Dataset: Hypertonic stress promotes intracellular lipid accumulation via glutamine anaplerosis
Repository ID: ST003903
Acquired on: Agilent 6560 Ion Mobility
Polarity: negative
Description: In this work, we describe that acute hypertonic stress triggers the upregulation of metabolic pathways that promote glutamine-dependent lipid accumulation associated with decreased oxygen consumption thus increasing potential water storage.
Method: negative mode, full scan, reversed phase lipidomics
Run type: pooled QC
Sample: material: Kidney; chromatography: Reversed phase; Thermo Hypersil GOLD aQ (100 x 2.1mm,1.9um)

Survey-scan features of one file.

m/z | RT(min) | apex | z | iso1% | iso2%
313.0064 | 7.62 | 9.9e3 | - | - | -
411.0140 | 7.62 | 8.6e3 | - | - | -
777.0443 | 7.62 | 8.4e3 | - | - | -
276.9994 | 7.62 | 8.4e3 | - | - | -
158.9771 | 7.62 | 7.9e3 | - | - | -
387.0151 | 7.64 | 1.1e4 | - | - | -
395.0119 | 7.64 | 1.0e4 | - | - | -
419.0141 | 7.64 | 9.5e3 | - | - | -
409.0124 | 7.64 | 8.9e3 | - | - | -
359.0049 | 7.66 | 9.9e3 | - | - | -
267.0059 | 7.66 | 9.3e3 | - | - | -
282.9990 | 7.66 | 8.5e3 | - | - | -
363.0098 | 7.67 | 1.1e4 | - | - | -
385.0104 | 7.67 | 9.6e3 | - | - | -
533.2931 | 7.69 | 8.4e3 | - | - | -
263.0088 | 7.69 | 8.3e3 | - | - | -
218.9878 | 7.69 | 8.0e3 | - | - | -
325.2746 | 7.72 | 1.2e4 | - | - | -
286.9995 | 7.72 | 1.2e4 | - | - | -
212.9995 | 7.72 | 7.7e3 | - | - | -
569.0264 | 7.74 | 9.5e3 | - | - | -
230.9989 | 7.74 | 8.8e3 | - | - | -
345.0100 | 7.76 | 9.6e3 | - | - | -
241.0075 | 7.77 | 1.2e4 | - | - | -
263.0028 | 7.77 | 8.9e3 | - | - | -
409.0086 | 7.77 | 8.4e3 | - | - | -
219.0041 | 7.77 | 8.4e3 | - | - | -
427.0165 | 7.84 | 9.1e3 | - | - | -
315.0077 | 7.84 | 8.6e3 | - | - | -
508.3408 | 7.86 | 1.4e4 | 1 | 38 | -
569.0299 | 7.86 | 8.5e3 | - | - | -
254.9961 | 7.86 | 8.2e3 | - | - | -
264.9913 | 7.87 | 9.1e3 | - | - | -
329.0062 | 7.87 | 9.0e3 | - | - | -
299.0048 | 7.87 | 9.0e3 | - | - | -
283.0039 | 7.89 | 9.7e3 | - | - | -
273.0126 | 7.91 | 1.0e4 | - | - | -
379.0110 | 7.91 | 1.0e4 | - | - | -
231.0041 | 7.91 | 8.4e3 | - | - | -
230.9871 | 7.94 | 8.0e3 | - | - | -
419.0178 | 7.96 | 9.1e3 | - | - | -
244.9971 | 7.96 | 8.5e3 | - | - | -
560.3726 | 7.97 | 1.1e4 | 1 | 55 | -
254.9873 | 7.97 | 9.6e3 | - | - | -
162.9825 | 7.97 | 9.0e3 | - | - | -
343.0060 | 7.97 | 8.1e3 | - | - | -
425.0156 | 7.97 | 7.9e3 | - | - | -
349.0085 | 7.99 | 1.1e4 | - | - | -
409.0158 | 7.99 | 9.2e3 | - | - | -
337.0081 | 7.99 | 8.8e3 | - | - | -
347.0073 | 7.99 | 8.6e3 | - | - | -
407.0114 | 7.99 | 8.4e3 | - | - | -
271.0068 | 7.99 | 8.2e3 | - | - | -
281.0004 | 8.02 | 1.1e4 | - | - | -
317.0046 | 8.02 | 1.1e4 | - | - | -
717.0410 | 8.02 | 9.0e3 | - | - | -
264.9913 | 8.02 | 8.1e3 | - | - | -
539.4664 | 8.02 | 7.7e3 | - | - | -
648.4242 | 8.04 | 1.4e4 | - | - | -
453.3947 | 8.04 | 1.2e4 | - | - | -
461.0192 | 8.04 | 9.8e3 | - | - | -
431.2276 | 8.04 | 8.1e3 | - | - | -
173.0452 | 8.05 | 1.3e4 | - | - | -
371.0143 | 8.05 | 8.8e3 | - | - | -
415.2323 | 8.05 | 8.1e3 | - | - | -
139.0067 | 8.05 | 8.1e3 | - | - | -
165.0191 | 8.07 | 2.1e4 | - | - | -
185.0279 | 8.07 | 1.4e4 | - | - | -
439.0142 | 8.07 | 9.0e3 | - | - | -
649.0335 | 8.07 | 8.5e3 | - | - | -
265.1477 | 8.07 | 8.0e3 | - | - | -
287.1168 | 8.07 | 7.8e3 | - | - | -
263.0053 | 8.09 | 8.3e3 | - | - | -
445.2426 | 8.09 | 8.1e3 | - | - | -
231.0871 | 8.09 | 8.0e3 | - | - | -
245.1024 | 8.09 | 7.8e3 | - | - | -
635.0279 | 8.10 | 8.3e3 | - | - | -
465.0157 | 8.12 | 9.4e3 | - | - | -
389.2696 | 8.14 | 1.1e4 | - | - | -
449.0162 | 8.15 | 9.7e3 | - | - | -
419.0110 | 8.17 | 8.7e3 | - | - | -
329.0022 | 8.19 | 8.3e3 | - | - | -
345.0064 | 8.19 | 8.0e3 | - | - | -
560.3718 | 8.22 | 1.7e4 | 1 | 39 | -
283.0032 | 8.22 | 9.4e3 | - | - | -
295.2639 | 8.24 | 9.5e3 | - | - | -
242.9880 | 8.25 | 9.2e3 | - | - | -
254.9878 | 8.27 | 9.1e3 | - | - | -
425.0135 | 8.27 | 8.2e3 | - | - | -
276.9929 | 8.29 | 1.1e4 | - | - | -
915.5976 | 8.35 | 1.6e4 | 1 | 63 | -
333.0098 | 8.35 | 1.1e4 | - | - | -
274.9992 | 8.35 | 9.7e3 | - | - | -
254.9942 | 8.35 | 9.4e3 | - | - | -
299.0018 | 8.37 | 1.0e4 | - | - | -
273.0106 | 8.40 | 1.1e4 | - | - | -
359.0012 | 8.40 | 1.1e4 | - | - | -
377.0102 | 8.40 | 8.9e3 | - | - | -
582.4137 | 8.42 | 2.0e4 | 1 | 38 | -
242.9908 | 8.42 | 1.1e4 | - | - | -
